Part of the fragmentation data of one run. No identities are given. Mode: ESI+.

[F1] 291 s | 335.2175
97.103=0.61
121.101=0.72
133.087=0.64
140.066=0.56
145.103=0.72
151.119=0.24
168.080=0.85
183.135=0.72
218.148=0.75
232.930=0.40
243.220=0.79
263.157=0.50
266.009=0.68
271.176=0.58
273.194=0.61
290.171=0.40
298.259=0.76
299.128=0.82
299.186=0.60
299.259=0.56
317.192=0.47
319.192=0.54
333.172=1.00

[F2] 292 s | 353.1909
105.068=0.22
113.095=0.38
117.092=0.45
136.924=0.32
138.922=0.22
145.064=0.28
151.095=0.51
152.047=0.46
155.072=0.43
157.019=0.31
167.105=0.36
172.934=0.33
213.966=0.22
215.055=0.29
266.239=0.35
277.157=0.36
289.081=0.37
291.221=0.36
295.187=0.29
307.206=0.51
311.030=0.30
317.221=0.28
319.811=0.36
331.114=0.31
331.216=0.29
334.247=0.32
335.167=0.31
349.129=0.27
351.218=0.34
353.187=1.00

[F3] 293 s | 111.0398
88.022=0.61
90.009=1.00
90.109=0.13
97.030=0.85
99.012=0.77
106.032=0.89

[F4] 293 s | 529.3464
85.027=0.48
126.100=0.44
127.034=0.40
145.053=0.48
153.090=0.49
155.106=0.50
157.113=0.45
163.061=0.50
164.063=0.68
171.096=0.48
171.114=0.37
209.000=0.37
215.143=0.52
225.111=0.37
227.138=0.50
237.145=0.47
281.133=0.48
283.099=0.43
292.298=0.55
295.194=0.41
342.184=0.49
367.026=0.50
377.184=0.41
450.242=0.47
476.323=0.52
477.313=0.41
478.326=0.39
479.304=0.55
494.336=0.39
495.282=1.00
509.280=0.47
510.267=0.40
510.317=0.41
511.314=0.49
527.246=0.38
527.327=0.54

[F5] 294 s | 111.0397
79.018=0.46
87.005=0.39
88.024=1.00
96.007=0.36
97.030=0.50
99.011=0.74
99.032=0.15
106.038=0.38
109.021=0.43

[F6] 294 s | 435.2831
139.049=0.24
149.027=0.20
181.085=0.18
189.087=0.11
209.123=0.14
227.135=0.12
231.092=0.13
245.140=0.17
249.175=0.19
260.138=0.13
261.229=0.13
296.144=0.12
304.224=0.14
336.198=0.11
342.180=0.02
364.160=0.03
377.238=0.14
383.211=0.09
399.078=0.11
401.238=0.09
403.203=0.15
415.263=0.13
415.810=0.06
417.279=0.16
417.852=0.03
418.286=0.18
421.334=0.12
433.262=0.09
433.293=0.11
435.284=1.00

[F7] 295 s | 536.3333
123.084=0.62
139.110=0.46
164.107=0.59
173.083=0.46
177.042=0.59
181.115=0.37
184.077=1.00
217.113=0.49
229.201=0.40
240.151=0.46
240.179=0.37
243.154=0.69
245.772=0.39
247.024=0.59
279.130=0.46
297.147=0.41
301.153=0.44
309.175=0.49
313.176=0.53
328.083=0.35
341.170=0.35
348.189=0.38
355.708=0.41
379.163=0.43
443.108=0.42
452.274=0.39
457.178=0.41
469.110=0.38
475.305=0.56
498.277=0.41
499.254=0.51
516.958=0.36
517.333=0.39
526.037=0.59
534.284=0.55
534.359=0.54

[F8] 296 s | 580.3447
97.103=0.63
111.079=0.77
119.083=0.57
121.103=0.63
125.059=0.77
127.079=0.55
137.061=0.58
139.045=0.52
149.098=0.60
173.123=0.62
195.138=0.63
213.162=0.75
215.102=0.55
226.109=0.58
236.111=0.59
237.105=0.64
247.152=0.86
259.065=0.78
265.186=0.55
321.052=0.79
332.987=0.51
351.171=0.58
367.011=0.57
382.181=0.59
393.652=0.67
404.202=0.49
423.168=0.54
435.293=0.49
461.123=0.49
461.247=0.56
477.266=0.49
515.080=0.52
552.287=0.66
565.346=0.48
577.327=0.48
578.345=1.00

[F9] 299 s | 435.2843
95.086=0.11
96.087=0.12
121.101=0.14
123.045=0.18
123.120=0.15
126.053=0.13
129.091=0.17
135.076=0.13
139.049=0.78
139.115=0.13
140.052=0.18
140.068=0.12
154.167=0.11
157.089=0.14
233.082=0.13
255.227=0.10
301.181=0.10
304.144=0.19
310.273=0.16
319.946=0.10
350.147=0.11
353.182=0.05
354.165=0.14
357.044=0.20
370.921=0.06
374.678=0.11
383.274=0.11
392.324=0.12
394.655=0.16
412.231=0.12
416.257=0.11
417.269=0.10
420.249=0.14
427.304=0.09
433.297=0.20
435.285=1.00

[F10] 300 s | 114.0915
81.001=0.08
114.093=1.00

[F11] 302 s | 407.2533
101.056=0.10
111.043=0.09
117.939=0.08
121.040=0.51
121.101=0.09
132.982=0.09
133.986=0.12
139.052=0.19
167.107=0.10
183.103=0.05
189.115=0.07
215.175=0.09
217.081=0.10
231.135=0.06
261.210=0.05
270.156=0.07
283.127=0.07
297.175=0.09
313.176=0.07
324.184=0.07
339.143=0.05
351.153=0.09
355.229=0.09
362.232=0.09
365.037=0.06
366.189=0.10
381.866=0.07
389.246=0.22
389.934=0.05
390.251=0.14
391.156=0.05
391.250=0.24
392.273=0.09
405.222=0.10
405.266=0.08
407.251=1.00

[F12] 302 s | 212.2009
89.059=0.14
97.099=0.21
99.042=0.35
114.036=0.05
116.002=0.20
121.101=0.13
135.120=0.28
149.064=0.31
151.151=0.15
155.097=0.19
170.159=0.18
177.177=0.22
194.933=0.30
195.124=0.30
195.135=0.25
205.013=0.18
210.183=0.19
212.201=1.00

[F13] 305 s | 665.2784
89.937=0.04
118.083=0.04
132.984=0.04
133.083=0.04
173.063=0.06
175.085=0.06
191.105=0.06
212.095=0.05
213.110=0.05
213.133=0.04
235.135=0.04
243.124=0.05
279.961=0.04
283.150=0.04
287.148=0.04
288.088=0.04
292.125=0.06
316.053=0.04
337.101=0.04
341.199=0.06
354.229=0.05
384.875=0.04
401.134=0.04
413.128=0.05
434.203=0.04
440.263=0.04
535.316=0.04
577.234=0.04
580.032=0.06
599.297=0.04
629.316=0.06
637.873=0.07
642.324=0.04
644.396=0.04
646.330=0.04
665.280=1.00

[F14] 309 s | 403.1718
99.087=0.18
105.033=0.16
109.062=0.13
124.085=0.18
130.050=0.16
139.110=0.15
157.887=0.13
158.062=0.16
159.101=0.16
182.888=0.15
187.135=0.11
231.116=0.13
233.021=0.11
237.114=0.11
257.206=0.11
258.234=0.13
259.004=0.15
291.103=0.12
305.175=0.12
317.061=0.15
321.174=0.13
323.129=0.11
327.079=0.12
339.183=0.11
339.223=0.11
341.251=0.14
343.067=0.11
345.262=0.14
350.229=0.12
359.064=0.13
361.188=0.16
383.285=0.11
384.949=0.12
386.265=0.13
398.091=0.14
403.169=1.00

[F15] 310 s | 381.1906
105.033=0.30
105.046=0.44
107.080=0.32
125.095=0.52
145.098=0.48
149.060=1.00
150.053=0.30
151.102=0.31
173.159=0.35
215.127=0.40
216.130=0.29
231.195=0.30
233.140=0.49
241.157=0.33
264.928=0.48
265.138=0.33
286.905=0.17
289.179=0.43
297.034=0.31
310.112=0.58
313.137=0.36
313.250=0.10
347.007=0.44
349.181=0.33
359.309=0.44
379.113=0.35
379.252=0.17
379.295=0.10
381.189=0.32

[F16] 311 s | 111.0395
93.957=0.85
96.009=0.84
97.034=1.00
99.017=0.86
99.044=0.33

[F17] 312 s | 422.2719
105.023=0.58
111.079=0.71
114.136=0.60
121.037=0.24
141.127=0.53
177.133=1.00
183.116=0.64
190.016=0.69
220.935=0.67
239.081=0.41
251.099=0.66
288.146=0.50
297.172=0.20
299.101=0.66
319.918=0.07
327.162=0.54
332.241=0.19
332.320=0.33
343.318=0.07
359.162=0.59
359.208=0.46
364.206=0.62
368.189=0.19
375.222=0.31
386.257=0.33
395.319=0.23
403.228=0.29
405.242=0.60
405.274=0.44
420.282=0.38

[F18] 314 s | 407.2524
87.052=0.07
93.046=0.07
99.083=0.06
121.040=0.20
130.055=0.08
139.051=0.07
140.049=0.05
149.100=0.05
151.034=0.06
151.112=0.06
153.092=0.06
160.120=0.07
175.111=0.05
195.137=0.07
201.121=0.07
219.062=0.04
223.213=0.06
231.972=0.06
249.150=0.06
251.197=0.05
271.019=0.06
277.217=0.06
303.081=0.06
304.162=0.06
319.228=0.04
343.097=0.06
349.214=0.05
370.309=0.05
371.231=0.05
373.279=0.05
382.752=0.05
389.245=0.14
390.245=0.12
396.688=0.08
405.258=0.06
407.254=1.00

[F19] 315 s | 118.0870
77.355=0.17
118.086=1.00

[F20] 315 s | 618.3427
99.048=0.48
105.037=0.54
136.125=0.36
161.098=0.32
189.123=0.45
227.120=0.43
231.126=0.43
241.111=0.35
247.130=0.49
248.178=0.41
255.138=0.34
309.189=0.40
319.228=0.33
373.183=0.50
375.214=0.43
377.234=0.47
383.266=0.36
402.230=0.39
411.235=0.39
412.227=0.40
415.227=0.33
425.113=0.35
470.877=0.46
476.971=0.47
548.067=0.45
560.079=0.50
582.332=0.38
583.309=1.00
584.358=0.43
585.363=0.40
599.385=0.51
601.321=0.47
601.374=0.43
603.397=0.55
603.504=0.35
612.381=0.35

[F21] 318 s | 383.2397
159.073=0.11
173.131=0.26
175.124=0.22
181.088=0.20
187.838=0.03
189.109=0.17
217.072=0.16
239.124=0.07
241.141=0.15
250.120=0.12
259.830=0.10
268.128=0.05
270.133=0.14
271.163=0.11
295.221=0.16
325.248=0.07
329.204=0.09
331.183=0.15
345.195=0.21
355.150=0.18
359.230=0.07
363.258=0.09
368.276=0.10
379.128=0.08
381.257=0.70
383.240=1.00

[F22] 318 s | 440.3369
93.069=0.11
97.103=0.17
99.078=0.15
117.090=0.12
128.058=0.09
145.100=0.12
147.119=0.12
161.027=0.10
165.117=0.09
195.169=0.11
231.128=0.14
239.161=0.10
241.219=0.10
257.190=0.12
261.227=0.11
264.963=0.16
267.145=0.14
276.036=0.12
279.233=0.12
285.103=0.17
296.199=0.14
297.233=0.09
305.224=0.17
307.123=0.12
326.271=0.11
331.078=0.09
339.311=0.15
361.199=0.12
367.186=0.11
384.306=0.14
389.059=0.11
391.191=0.13
415.872=0.10
423.283=0.21
428.160=0.14
440.335=1.00

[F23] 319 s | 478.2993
101.058=0.25
107.082=0.19
125.059=0.20
139.049=0.23
145.122=0.29
149.078=0.22
153.051=0.30
153.086=0.20
156.036=0.30
176.141=0.22
182.098=0.31
184.072=0.30
218.160=0.19
221.112=0.30
226.118=0.19
227.130=0.20
228.127=0.19
245.142=1.00
261.149=0.23
273.169=0.25
320.287=0.29
375.278=0.24
397.238=0.24
401.234=0.21
407.273=0.20
415.203=0.21
421.248=0.23
423.262=0.21
434.037=0.37
441.290=0.23
443.262=0.59
444.369=0.25
461.217=0.28
461.281=0.20
464.283=0.25
476.311=0.31

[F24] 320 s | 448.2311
105.072=0.22
127.068=0.15
129.057=0.21
130.829=0.21
133.064=1.00
134.076=0.20
151.070=0.22
175.048=0.18
183.143=0.18
195.141=0.12
201.132=0.13
205.090=0.15
215.102=0.13
247.167=0.16
254.173=0.13
255.106=0.15
266.116=0.18
268.258=0.23
269.271=0.14
273.170=0.21
274.216=0.15
280.091=0.18
297.127=0.13
298.132=0.27
298.180=0.23
299.128=0.12
306.848=0.21
320.099=0.18
328.684=0.12
349.199=0.15
359.192=0.18
361.857=0.15
406.335=0.16
406.908=0.14
413.249=0.13
414.300=0.13

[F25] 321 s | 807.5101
268.262=0.05
290.245=0.08
291.246=0.04
335.303=0.13
393.308=1.00
394.311=0.24

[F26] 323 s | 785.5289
133.101=0.07
163.110=0.07
202.038=0.07
207.099=0.08
222.198=0.09
243.068=0.08
268.263=0.73
269.269=0.15
290.259=0.07
313.077=0.09
335.315=0.11
339.139=0.12
350.240=0.08
370.289=0.09
371.324=0.36
371.384=0.09
372.247=0.07
372.332=0.29
374.201=0.09
386.194=0.10
393.306=0.22
394.303=0.17
416.216=0.06
429.489=0.08
436.297=0.06
437.191=1.00
438.198=0.28
439.201=0.06
472.284=0.08
474.417=0.07
501.259=0.08
533.330=0.08
564.273=0.08
711.446=0.07
724.427=0.06
737.249=0.07

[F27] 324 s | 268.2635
137.059=0.22
162.137=0.25
184.075=0.29
194.947=0.29
239.213=0.38
252.206=0.23
268.260=1.00

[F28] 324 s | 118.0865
100.023=0.14
118.089=1.00

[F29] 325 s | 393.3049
110.071=0.43
111.079=0.40
125.108=0.35
165.053=0.41
173.154=0.38
193.116=0.21
201.075=0.46
203.051=0.52
211.129=0.41
231.126=0.40
245.184=0.35
248.980=0.68
259.196=0.24
264.190=0.19
264.213=0.29
267.187=0.60
269.261=0.18
306.245=0.52
315.220=0.47
318.241=0.44
319.921=0.25
321.102=0.44
325.269=0.31
327.201=0.53
335.304=1.00
341.214=0.53
357.213=0.51
359.215=0.38
363.216=0.41
364.198=0.35
374.278=0.36
375.148=0.22
375.244=0.38
382.702=0.47

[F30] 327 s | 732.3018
137.056=0.49
139.072=0.38
145.032=0.66
149.132=0.44
177.056=1.00
178.072=0.41
178.091=0.49
181.123=0.45
186.141=0.39
201.132=0.46
203.116=0.41
221.153=0.46
241.151=0.41
249.071=0.39
260.170=0.45
263.173=0.38
264.986=0.49
314.109=0.41
318.287=0.38
361.199=0.46
375.171=0.49
388.342=0.46
391.226=0.43
399.857=0.43
401.194=0.43
435.214=0.59
456.269=0.38
527.347=0.46
541.071=0.46
596.473=0.42
603.191=0.38
643.442=0.40
655.357=0.48
676.477=0.39
677.413=0.40
730.420=0.48

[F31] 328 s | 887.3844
155.072=0.04
164.114=0.05
169.121=0.03
173.083=0.05
174.097=0.04
205.084=0.05
217.104=0.03
261.104=0.05
261.126=0.03
311.132=0.04
318.305=0.05
325.244=0.04
329.315=0.04
331.125=0.04
342.191=0.04
385.226=0.05
390.181=0.03
395.255=0.04
405.070=0.05
435.288=0.04
436.222=0.04
551.198=0.04
557.353=0.04
561.354=0.07
599.964=0.05
791.185=0.04
795.407=0.04
822.444=0.04
840.062=0.06
855.447=0.03
867.421=0.05
870.773=0.05
884.352=0.04
884.457=0.06
885.486=0.04
887.387=1.00

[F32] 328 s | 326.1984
95.082=0.35
99.129=0.39
103.074=0.69
144.027=0.46
175.132=0.24
183.170=0.68
233.230=0.39
237.102=0.58
268.262=1.00
269.255=0.30
270.862=0.35
271.216=0.23
273.256=0.55
277.250=0.22
285.278=0.44
291.160=0.46
293.216=0.37
305.908=0.48
309.199=0.14
310.243=0.31
317.150=0.55
326.200=0.84

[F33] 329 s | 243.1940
95.083=0.49
121.098=0.36
125.079=0.33
127.113=0.36
139.114=0.60
163.146=0.38
165.163=0.28
180.180=0.46
189.178=0.40
201.166=0.14
207.142=0.46
208.187=0.36
209.155=0.54
219.191=0.66
226.210=0.28
227.206=0.35
243.197=1.00

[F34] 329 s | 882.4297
123.080=0.74
132.886=0.75
155.078=0.56
173.081=0.51
183.103=0.40
195.091=0.39
259.161=0.48
289.145=0.55
312.114=0.51
315.078=0.42
353.141=0.49
378.312=0.42
389.182=0.40
397.119=0.42
397.250=0.40
417.202=0.41
432.849=0.43
441.227=0.92
443.280=0.52
522.242=0.43
537.272=0.50
552.277=0.41
569.299=0.42
589.699=0.50
635.254=0.44
707.456=0.40
751.274=0.55
780.197=0.43
822.774=0.55
838.611=0.41
865.408=0.44
865.426=0.62
879.501=0.44
880.383=0.53
880.572=0.40
882.424=1.00

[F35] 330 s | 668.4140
91.055=0.31
113.093=0.24
126.066=0.23
133.090=0.20
137.140=0.26
170.107=0.20
177.121=0.23
194.112=0.21
200.118=0.25
229.150=0.27
243.137=0.21
270.189=0.18
279.120=0.22
290.950=0.25
308.947=0.25
319.189=0.23
321.152=0.19
326.199=1.00
326.252=0.20
327.203=0.22
329.221=0.21
335.407=0.22
339.150=0.19
343.218=0.20
365.261=0.21
385.280=0.24
441.298=0.18
464.077=0.28
501.143=0.24
579.203=0.22
599.409=0.23
616.357=0.20
617.349=0.22
655.308=0.19
665.119=0.26
666.353=0.18

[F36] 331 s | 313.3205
85.100=0.27
95.946=0.06
127.115=0.24
149.064=0.22
155.105=0.24
186.842=0.21
199.107=0.32
213.141=0.13
215.140=0.22
217.212=0.21
223.135=0.20
233.188=0.26
233.218=0.13
247.292=0.26
268.266=1.00
269.266=0.32
270.270=0.16
277.180=0.22
295.201=0.22
295.232=0.25
296.158=0.14
297.202=0.19
309.871=0.10
311.139=0.14
313.325=0.69

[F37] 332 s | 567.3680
109.064=0.28
122.842=0.28
147.114=0.33
153.086=0.25
170.086=0.30
183.116=0.09
189.107=0.21
203.147=0.31
221.156=0.28
235.147=0.38
247.130=0.18
250.174=0.36
254.782=0.09
261.094=0.30
284.188=1.00
284.285=0.11
285.195=0.18
301.215=0.21
311.318=0.17
315.245=0.27
318.181=0.21
337.110=0.27
347.222=0.30
365.242=0.42
421.281=0.32
467.428=0.28
495.344=0.18
498.340=0.29
512.345=0.26
513.272=0.18
517.302=0.27
532.257=0.26
549.343=0.27
549.432=0.18
564.345=0.15
565.342=0.36

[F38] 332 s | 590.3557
99.083=0.10
120.957=0.33
120.978=0.13
121.044=0.10
123.038=0.10
125.096=0.09
138.974=0.10
154.933=0.10
171.102=0.09
190.954=0.10
204.831=0.10
208.961=0.12
221.153=0.14
227.143=0.10
285.224=0.10
289.145=1.00
290.146=0.59
291.137=0.10
302.179=0.10
306.168=0.25
306.232=0.13
307.156=0.16
323.118=0.11
341.185=0.10
359.144=0.20
360.146=0.10
361.135=0.13
371.158=0.12
415.240=0.10
444.835=0.16
510.331=0.10
527.343=0.13
538.333=0.10
551.316=0.10
555.323=0.11
588.286=0.15

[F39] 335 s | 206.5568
95.049=0.21
105.034=1.00
107.037=0.30
140.966=0.23
146.977=0.28
153.972=0.13
160.993=0.16
162.099=0.21
179.000=0.44
195.050=0.88
195.100=0.06
197.013=0.26
198.065=0.20
201.005=0.20
204.051=0.69

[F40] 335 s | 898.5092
149.060=0.21
150.068=0.13
203.176=0.10
252.010=0.10
257.876=0.13
284.024=0.11
284.186=1.00
284.235=0.12
285.188=0.15
285.245=0.15
286.183=0.23
301.214=0.41
301.719=0.13
302.217=0.20
307.158=0.11
315.125=0.17
330.283=0.11
332.148=0.30
333.147=0.14
337.103=0.52
370.209=0.12
371.143=0.12
450.243=0.12
450.834=0.14
469.052=0.16
541.636=0.13
572.348=0.10
584.408=0.11
589.304=0.12
619.226=0.44
620.233=0.10
632.052=0.15
637.232=0.12
637.617=0.12
716.844=0.10
895.508=0.11

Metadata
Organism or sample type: Homo sapiens
MS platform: maXis
Method: C18 positive ESI, maXis Q-TOF
Material: skin swab, Face
Clinical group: healthy
Treatment: common beauty products applied
Time: week 6.5
Project: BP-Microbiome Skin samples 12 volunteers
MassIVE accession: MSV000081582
